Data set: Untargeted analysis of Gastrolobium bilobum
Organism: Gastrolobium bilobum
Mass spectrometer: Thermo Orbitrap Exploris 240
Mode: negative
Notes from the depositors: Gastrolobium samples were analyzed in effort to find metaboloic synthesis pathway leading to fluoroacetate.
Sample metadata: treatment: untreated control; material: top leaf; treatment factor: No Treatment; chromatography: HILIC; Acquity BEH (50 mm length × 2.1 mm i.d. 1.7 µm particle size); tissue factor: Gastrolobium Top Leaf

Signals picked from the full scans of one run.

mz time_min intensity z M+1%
254.0328 1.33 8.7e4 - -
208.0614 1.33 7.3e4 - -
490.1570 1.33 6.9e4 - -
194.8966 1.33 6.7e4 - -
287.0901 1.33 5.8e4 - -
224.0048 1.34 3.2e5 - -
293.0128 1.34 2.8e5 - -
214.9964 1.34 2.2e5 - -
351.0570 1.34 1.6e5 - -
68.0142 1.34 1.0e5 - -
348.8589 1.34 8.4e4 - -
159.8868 1.34 7.3e4 - -
289.0016 1.34 6.2e4 - -
476.1854 1.34 1.3e5 - -
492.1361 1.34 1.2e5 - -
304.0291 1.34 8.6e4 - -
343.0095 1.34 7.7e4 - -
216.9934 1.34 7.7e4 - -
226.0124 1.34 8.7e4 - -
366.8570 1.34 8.1e4 - -
401.1455 1.34 7.3e4 - -
254.0019 1.34 6.3e4 - -
311.1346 1.34 5.3e4 - -
437.1220 1.34 3.9e5 1 16
202.9285 1.34 2.3e5 - -
505.1563 1.34 1.6e5 - -
224.8035 1.34 1.4e5 - -
515.1381 1.34 1.1e5 - -
470.1879 1.34 8.1e4 - -
281.0511 1.34 7.5e4 - -
195.8553 1.34 5.4e4 - -
386.8412 1.35 1.6e5 - -
68.9958 1.35 1.2e5 - -
453.1981 1.35 1.1e5 - -
493.2290 1.35 7.8e4 - -
146.9660 1.35 9.3e4 - -
178.8152 1.35 8.0e4 - -
170.8332 1.35 1.1e5 - -
489.1616 1.35 9.3e4 - -
136.8631 1.35 5.3e5 - -
186.8976 1.35 7.5e4 - -
479.1195 1.35 7.1e4 - -
142.9818 1.35 5.7e4 - -
168.8363 1.36 7.5e4 - -
166.8332 1.36 6.9e4 - -
153.9000 1.36 9.1e4 - -
365.0361 1.36 8.7e4 - -
143.8652 1.36 8.7e4 - -
184.9926 1.36 8.3e4 - -
497.1672 1.36 6.1e4 - -
171.9863 1.36 5.3e4 - -
185.8657 1.36 2.0e5 - -
141.8681 1.36 1.4e5 - -
268.9198 1.36 1.3e5 - -
68.9957 1.36 1.2e5 - -
428.8514 1.36 5.9e4 - -
197.8898 1.36 5.9e5 - -
241.8982 1.36 3.0e5 - -
172.8679 1.36 2.7e5 - -
199.8869 1.36 1.8e5 - -
347.0257 1.36 8.0e4 - -
293.9404 1.36 7.3e4 - -
252.9944 1.36 6.7e4 - -
210.8850 1.36 6.2e4 - -
129.0193 1.37 6.5e5 - -
239.9004 1.37 5.8e5 - -
212.8813 1.37 5.4e5 - -
224.9081 1.37 3.0e5 - -
266.9190 1.37 2.8e5 - -
248.0799 1.37 2.6e5 2 35
112.9878 1.37 2.3e5 - -
300.9265 1.37 1.0e5 - -
126.8810 1.37 9.9e4 - -
158.8467 1.37 9.1e4 - -
162.8934 1.37 7.1e4 - -
420.8798 1.37 6.7e4 - -
251.9295 1.37 6.0e4 - -
249.9292 1.37 5.2e5 - -
170.8708 1.37 4.5e5 - -
85.0295 1.37 2.1e5 - -
207.9187 1.37 1.9e5 - -
197.0067 1.37 1.7e5 - -
291.9395 1.37 1.6e5 - -
176.9048 1.37 1.6e5 - -
467.2135 1.37 1.5e5 - -
225.0436 1.37 1.1e5 - -
57.0346 1.37 1.0e5 - -
230.9437 1.37 9.7e4 - -
188.9493 1.37 7.3e4 - -
342.9371 1.37 6.6e4 - -
188.8877 1.37 5.4e4 - -
222.9102 1.37 5.7e5 - -
111.0088 1.37 4.9e5 - -
191.0197 1.37 4.2e5 - -
142.9986 1.37 3.7e5 - -
186.9336 1.37 2.2e5 - -
278.0518 1.37 1.6e5 - -
184.9071 1.37 1.2e5 - -
378.8693 1.37 1.1e5 - -
178.9204 1.37 9.5e4 - -
